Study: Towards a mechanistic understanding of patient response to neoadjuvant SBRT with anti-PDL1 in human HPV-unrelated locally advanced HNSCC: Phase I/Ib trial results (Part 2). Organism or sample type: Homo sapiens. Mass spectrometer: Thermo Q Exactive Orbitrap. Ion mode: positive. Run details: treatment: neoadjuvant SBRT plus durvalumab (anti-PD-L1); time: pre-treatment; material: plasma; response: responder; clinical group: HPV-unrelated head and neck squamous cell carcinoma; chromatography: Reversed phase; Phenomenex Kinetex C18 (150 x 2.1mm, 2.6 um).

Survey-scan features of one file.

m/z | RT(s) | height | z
349.258 | 114 | 4.7e4 | -
287.148 | 114 | 4.4e4 | -
706.334 | 114 | 4.1e4 | -
771.966 | 114 | 3.8e4 | -
524.798 | 114 | 2.8e5 | 2
318.657 | 114 | 1.7e5 | -
132.035 | 114 | 1.4e5 | -
125.000 | 114 | 1.2e5 | -
330.263 | 114 | 7.4e4 | -
138.995 | 114 | 7.1e4 | -
130.522 | 114 | 7.1e4 | -
626.352 | 114 | 5.8e4 | -
141.994 | 114 | 5.8e4 | -
366.263 | 114 | 5.3e4 | -
108.067 | 114 | 5.2e4 | -
103.086 | 114 | 5.1e4 | -
237.872 | 114 | 4.6e4 | -
237.020 | 114 | 3.7e4 | -
886.528 | 114 | 3.9e5 | 1
301.284 | 114 | 3.7e5 | -
313.161 | 114 | 3.1e5 | -
908.509 | 114 | 2.7e5 | 1
336.238 | 114 | 2.2e5 | -
308.206 | 114 | 1.8e5 | -
429.152 | 114 | 1.7e5 | -
115.086 | 114 | 1.5e5 | -
185.114 | 114 | 1.4e5 | -
447.115 | 114 | 1.4e5 | -
112.520 | 114 | 1.3e5 | -
89.059 | 114 | 1.1e5 | -
208.015 | 114 | 1.1e5 | -
157.122 | 114 | 9.1e4 | -
164.136 | 114 | 8.4e4 | -
244.574 | 114 | 7.6e4 | -
589.234 | 114 | 7.4e4 | -
401.263 | 114 | 7.2e4 | -
386.289 | 114 | 7.1e4 | -
130.533 | 114 | 6.1e4 | -
200.018 | 114 | 5.6e4 | -
165.983 | 114 | 5.6e4 | -
247.166 | 114 | 5.6e4 | -
207.159 | 114 | 5.3e4 | -
194.154 | 114 | 5.3e4 | -
281.138 | 114 | 4.9e4 | -
71.072 | 114 | 4.6e4 | -
182.012 | 114 | 4.5e4 | -
81.045 | 114 | 2.3e5 | -
264.268 | 114 | 1.6e5 | -
113.517 | 114 | 1.6e5 | -
302.214 | 114 | 1.5e5 | -
102.066 | 114 | 1.4e5 | -
95.060 | 114 | 1.3e5 | -
318.300 | 114 | 1.1e5 | -
734.568 | 114 | 9.6e4 | -
139.112 | 114 | 9.3e4 | -
305.159 | 114 | 8.3e4 | -
104.105 | 114 | 7.3e4 | -
176.952 | 114 | 6.5e4 | -
526.376 | 114 | 6.1e4 | -
211.169 | 114 | 5.8e4 | -
136.062 | 114 | 5.7e4 | -
100.513 | 114 | 4.6e4 | -
219.976 | 114 | 3.1e4 | -
179.106 | 115 | 3.0e5 | -
290.268 | 115 | 2.5e5 | -
478.331 | 115 | 1.5e5 | -
240.159 | 115 | 6.1e4 | -
171.138 | 115 | 5.6e4 | -
285.169 | 115 | 4.8e4 | -
213.142 | 115 | 4.3e4 | -
240.232 | 115 | 3.8e4 | -
183.078 | 115 | 3.6e5 | -
418.102 | 115 | 2.9e5 | -
111.044 | 115 | 2.3e5 | -
178.086 | 115 | 6.8e4 | -
155.047 | 115 | 5.4e4 | -
405.149 | 115 | 5.2e4 | -
500.342 | 115 | 5.2e4 | -
417.104 | 115 | 3.7e5 | -
856.517 | 115 | 3.5e5 | 1
368.279 | 115 | 2.7e5 | 1
743.345 | 115 | 2.6e5 | -
101.059 | 115 | 2.4e5 | -
738.389 | 115 | 2.1e5 | -
69.070 | 115 | 1.3e5 | -
419.099 | 115 | 1.3e5 | -
399.140 | 115 | 1.1e5 | -
415.104 | 115 | 1.0e5 | -
267.135 | 115 | 9.9e4 | -
325.164 | 115 | 9.3e4 | -
410.102 | 115 | 8.4e4 | -
787.665 | 115 | 7.8e4 | -
200.164 | 115 | 7.4e4 | -
69.069 | 115 | 7.1e4 | -
404.227 | 115 | 7.1e4 | -
98.096 | 115 | 5.7e4 | -
89.068 | 115 | 5.3e4 | -
367.193 | 115 | 4.8e4 | -
456.316 | 115 | 4.6e4 | -
101.071 | 116 | 3.8e5 | -
344.279 | 116 | 3.6e5 | -
142.123 | 116 | 3.3e5 | -
291.180 | 116 | 3.2e5 | 1
129.127 | 116 | 3.1e5 | -
86.096 | 116 | 2.6e5 | -
813.683 | 116 | 2.1e5 | 1
904.515 | 116 | 8.7e4 | -
702.562 | 116 | 8.7e4 | -
403.149 | 116 | 7.9e4 | -
200.237 | 116 | 6.5e4 | -
111.117 | 116 | 5.9e4 | -
123.964 | 116 | 5.2e4 | -
735.572 | 116 | 4.9e4 | -
261.169 | 116 | 4.9e4 | -
148.987 | 116 | 4.5e4 | -
172.152 | 116 | 4.3e4 | -
281.258 | 116 | 3.7e4 | -
226.180 | 116 | 4.2e5 | -
244.190 | 116 | 3.0e5 | -
381.167 | 116 | 3.0e5 | 1
255.206 | 116 | 1.5e5 | -
223.132 | 116 | 1.3e5 | -
398.194 | 116 | 1.1e5 | -
289.640 | 116 | 7.4e4 | -
466.263 | 116 | 6.0e4 | -
832.583 | 116 | 5.1e4 | -
133.960 | 116 | 4.9e4 | -
799.667 | 116 | 4.4e4 | -
466.315 | 116 | 2.0e5 | -
512.334 | 116 | 1.4e5 | -
155.107 | 116 | 1.1e5 | -
426.224 | 116 | 1.0e5 | -
310.154 | 116 | 7.8e4 | -
251.127 | 116 | 6.6e4 | -
732.553 | 116 | 6.3e4 | -
717.590 | 116 | 5.7e4 | -
347.206 | 116 | 5.0e4 | -
83.085 | 116 | 3.0e4 | -
98.961 | 116 | 2.6e4 | -
147.977 | 117 | 4.0e5 | -
544.337 | 117 | 2.9e5 | 1
731.605 | 117 | 2.3e5 | 1
701.558 | 117 | 2.0e5 | -
811.667 | 117 | 1.9e5 | 1
121.966 | 117 | 1.5e5 | -
186.131 | 117 | 1.4e5 | -
160.996 | 117 | 1.4e5 | -
689.558 | 117 | 1.4e5 | 1
729.590 | 117 | 1.3e5 | -
812.614 | 117 | 1.2e5 | -
450.320 | 117 | 1.1e5 | -
290.140 | 117 | 1.0e5 | 2
198.149 | 117 | 9.9e4 | -
211.132 | 117 | 8.5e4 | -
759.634 | 117 | 7.6e4 | -
214.253 | 117 | 7.4e4 | -
352.290 | 117 | 7.2e4 | -
265.143 | 117 | 7.0e4 | -
781.555 | 117 | 6.7e4 | -
508.339 | 117 | 5.4e4 | -
537.307 | 117 | 5.3e4 | -
757.555 | 117 | 5.3e4 | -
766.573 | 117 | 5.0e4 | -
253.143 | 117 | 4.6e4 | -
742.573 | 117 | 4.4e4 | -
588.234 | 117 | 3.3e4 | -
836.613 | 117 | 3.3e4 | -
536.269 | 117 | 3.7e5 | 1
158.998 | 117 | 3.4e5 | -
810.599 | 117 | 2.6e5 | 1
785.650 | 117 | 1.2e5 | 1
675.543 | 117 | 1.0e5 | 1
541.224 | 117 | 1.0e5 | -
131.962 | 117 | 9.5e4 | -
432.310 | 117 | 8.1e4 | -
558.384 | 117 | 7.0e4 | -
129.958 | 117 | 5.9e4 | -
181.122 | 117 | 5.9e4 | -
768.588 | 117 | 5.3e4 | -
133.530 | 117 | 5.1e4 | -
235.132 | 117 | 4.9e4 | -
466.329 | 117 | 4.8e4 | -
788.671 | 117 | 4.4e4 | -
602.410 | 117 | 4.2e4 | -
184.068 | 117 | 3.9e4 | -
199.133 | 117 | 3.9e4 | -
91.054 | 117 | 3.8e4 | -
195.087 | 117 | 3.7e4 | -
558.260 | 117 | 3.5e4 | -
155.143 | 117 | 3.4e4 | -
744.588 | 117 | 3.3e4 | -
814.626 | 117 | 3.2e4 | -
133.063 | 117 | 3.1e4 | -
85.078 | 117 | 3.0e4 | -
914.559 | 117 | 1.9e5 | 1
936.540 | 117 | 1.0e5 | -
273.169 | 118 | 2.8e5 | 1
475.146 | 118 | 1.6e5 | -
476.145 | 118 | 1.5e5 | 1
859.428 | 118 | 9.8e4 | -
854.474 | 118 | 9.2e4 | -
302.305 | 118 | 9.0e4 | -
457.182 | 118 | 8.9e4 | -
258.590 | 118 | 7.3e4 | 2
940.574 | 118 | 7.2e4 | -
154.122 | 118 | 6.4e4 | -
238.576 | 118 | 5.9e4 | -
259.588 | 118 | 5.0e4 | -
514.358 | 118 | 4.9e4 | -
834.598 | 118 | 4.8e4 | -
470.331 | 118 | 4.3e4 | -
463.190 | 118 | 3.4e4 | -
129.091 | 118 | 1.4e5 | -
86.096 | 118 | 1.2e5 | -
756.553 | 118 | 1.1e5 | -
256.190 | 118 | 8.9e4 | -
292.175 | 118 | 7.3e4 | -
297.130 | 118 | 4.5e4 | -
135.117 | 118 | 4.0e4 | -
809.652 | 118 | 2.3e4 | -
427.295 | 118 | 1.9e4 | -
275.148 | 118 | 1.5e5 | -
227.200 | 118 | 3.5e4 | -
241.107 | 119 | 1.7e5 | -
594.311 | 119 | 1.6e5 | -
510.355 | 119 | 1.3e5 | 1
297.167 | 119 | 1.1e5 | -
91.006 | 119 | 8.7e4 | -
214.180 | 119 | 8.3e4 | -
813.620 | 119 | 7.6e4 | -
599.266 | 119 | 6.8e4 | -
757.620 | 119 | 5.8e4 | -
240.232 | 119 | 5.1e4 | -
169.122 | 119 | 4.6e4 | -
725.556 | 119 | 4.1e4 | -
144.838 | 119 | 3.9e4 | -
342.278 | 119 | 3.7e4 | -
300.289 | 119 | 3.7e4 | -
770.604 | 119 | 3.7e4 | -
730.537 | 119 | 3.1e4 | -
102.074 | 119 | 3.0e4 | -
145.023 | 119 | 3.0e4 | -
796.584 | 119 | 3.0e4 | -
83.081 | 119 | 2.9e4 | -
85.061 | 119 | 2.9e4 | -
133.101 | 119 | 2.8e4 | -
82.998 | 119 | 2.6e4 | -
83.123 | 119 | 2.5e4 | -
795.608 | 119 | 2.4e4 | -
446.237 | 119 | 2.4e4 | -
745.592 | 119 | 2.3e4 | -
83.040 | 119 | 2.3e4 | -
249.148 | 119 | 2.2e4 | -
213.196 | 119 | 3.8e4 | -
338.341 | 119 | 2.9e4 | -
209.153 | 119 | 2.8e4 | -
196.016 | 119 | 1.6e4 | -
780.551 | 119 | 1.1e5 | -
193.122 | 119 | 5.4e4 | -
227.163 | 119 | 5.4e4 | -
423.288 | 119 | 5.1e4 | -
178.990 | 119 | 3.2e4 | -
772.583 | 119 | 3.2e4 | -
450.268 | 119 | 2.8e4 | -
268.263 | 119 | 2.1e4 | -
294.227 | 119 | 1.8e4 | -
141.994 | 119 | 1.7e4 | -
547.274 | 120 | 4.0e5 | 1
304.299 | 120 | 3.9e5 | 1
569.256 | 120 | 3.6e5 | 1
480.344 | 120 | 2.4e5 | 1
258.279 | 120 | 9.6e4 | -
494.295 | 120 | 6.2e4 | -
331.247 | 120 | 3.4e5 | 1
156.138 | 120 | 1.4e5 | -
398.326 | 120 | 6.1e4 | -
277.127 | 120 | 4.5e4 | -
448.304 | 120 | 3.5e4 | -
352.224 | 120 | 2.2e4 | -
197.164 | 120 | 2.2e4 | -
353.229 | 120 | 7.1e4 | 1
348.274 | 120 | 3.0e4 | -
295.226 | 121 | 1.7e5 | -
424.341 | 121 | 1.2e5 | 1
403.232 | 121 | 5.3e4 | -
420.258 | 121 | 4.2e4 | -
132.035 | 121 | 2.1e4 | -
429.247 | 121 | 2.6e5 | 1
212.019 | 121 | 2.3e5 | -
492.316 | 121 | 1.6e5 | 1
256.299 | 121 | 5.6e4 | -
272.258 | 121 | 5.2e4 | -
549.373 | 121 | 2.6e4 | -
327.216 | 121 | 2.2e4 | -
69.070 | 121 | 1.2e4 | -
85.078 | 121 | 9.5e3 | -
587.305 | 121 | 5.3e4 | -
548.370 | 121 | 3.8e4 | -
136.022 | 121 | 2.2e4 | -
228.195 | 122 | 3.4e5 | 1
622.343 | 122 | 2.4e5 | 1
627.298 | 122 | 1.4e5 | 1
250.177 | 122 | 2.3e4 | -
181.122 | 122 | 1.9e4 | -
193.158 | 122 | 1.2e4 | -
575.305 | 122 | 3.1e5 | 1
597.287 | 122 | 2.3e5 | 1
815.691 | 122 | 1.5e4 | -
752.557 | 122 | 7.2e3 | -
750.542 | 122 | 6.9e3 | -
793.593 | 122 | 6.2e3 | -
400.341 | 123 | 7.2e4 | -
233.110 | 123 | 1.6e4 | -
402.357 | 123 | 8.5e3 | -
426.357 | 123 | 1.8e5 | 1
432.310 | 123 | 1.1e5 | 1
332.330 | 123 | 8.2e4 | 1
414.299 | 123 | 4.1e4 | 1
467.347 | 123 | 4.0e4 | -
744.553 | 123 | 1.7e4 | -
796.583 | 123 | 1.4e4 | -
783.635 | 123 | 1.2e4 | -
452.327 | 123 | 1.1e4 | -
673.527 | 123 | 1.0e4 | -
148.981 | 123 | 9.1e3 | -
801.680 | 123 | 8.0e3 | -
473.306 | 123 | 7.3e3 | -
774.654 | 123 | 6.7e3 | -
281.164 | 123 | 6.5e3 | -
279.093 | 123 | 6.3e4 | 1
283.237 | 123 | 2.1e4 | -
213.146 | 123 | 1.3e4 | -
829.553 | 123 | 9.9e3 | -
172.975 | 123 | 9.7e3 | -
255.206 | 123 | 6.7e3 | -
823.507 | 124 | 5.5e3 | -
450.320 | 124 | 2.1e5 | 1
331.247 | 124 | 6.5e4 | -
353.229 | 124 | 3.6e4 | -
326.377 | 124 | 2.9e4 | -
820.490 | 124 | 2.4e4 | -
372.347 | 124 | 2.2e4 | -
305.221 | 124 | 2.1e4 | -
472.303 | 124 | 1.8e4 | -
769.558 | 124 | 7.9e3 | -
810.655 | 124 | 7.0e3 | -
650.374 | 125 | 2.2e5 | 1
655.329 | 125 | 1.5e5 | 1
615.337 | 125 | 4.3e4 | -
251.127 | 125 | 2.9e4 | -
595.347 | 125 | 1.8e4 | -
100.112 | 125 | 5.7e3 | -
778.421 | 125 | 3.2e4 | -
783.376 | 125 | 1.7e4 | -
398.362 | 125 | 1.1e4 | -
225.196 | 125 | 4.0e4 | -
223.115 | 125 | 2.7e4 | -
247.166 | 125 | 4.0e3 | -
371.326 | 126 | 4.7e4 | -
194.154 | 126 | 1.0e4 | -
144.839 | 126 | 7.2e3 | -
158.154 | 126 | 2.9e5 | -
209.153 | 126 | 9.9e4 | 1
284.330 | 126 | 1.8e4 | -
111.522 | 126 | 6.7e3 | -
299.182 | 126 | 6.4e3 | -
144.926 | 126 | 6.2e3 | -
210.127 | 126 | 5.9e3 | -
415.211 | 127 | 2.5e5 | 1
432.237 | 127 | 1.7e5 | -
437.192 | 127 | 7.5e4 | 1
460.268 | 127 | 2.9e4 | -
366.372 | 127 | 1.8e4 | -
340.357 | 127 | 1.6e4 | -
145.022 | 127 | 1.2e4 | -
281.138 | 127 | 1.2e4 | -
821.493 | 127 | 1.1e4 | -
241.227 | 127 | 1.1e4 | -
616.175 | 127 | 6.7e3 | -
286.143 | 127 | 5.8e4 | -
119.085 | 127 | 1.5e4 | -
453.166 | 127 | 1.4e4 | -
683.360 | 127 | 5.9e4 | -
678.405 | 127 | 5.1e4 | -
300.289 | 128 | 2.0e4 | -
726.559 | 128 | 1.2e4 | -
848.520 | 128 | 1.1e4 | -
824.503 | 128 | 1.1e4 | -
145.040 | 128 | 9.3e3 | -
339.345 | 128 | 4.5e3 | -
197.165 | 128 | 3.2e5 | 1
145.022 | 129 | 1.1e4 | -
868.489 | 129 | 8.0e3 | -
122.096 | 129 | 5.7e3 | -
212.200 | 129 | 1.3e5 | -
437.192 | 129 | 5.9e4 | -
428.372 | 129 | 2.0e4 | -
822.502 | 129 | 1.9e4 | -
145.031 | 129 | 1.5e4 | -
360.361 | 130 | 8.7e3 | -
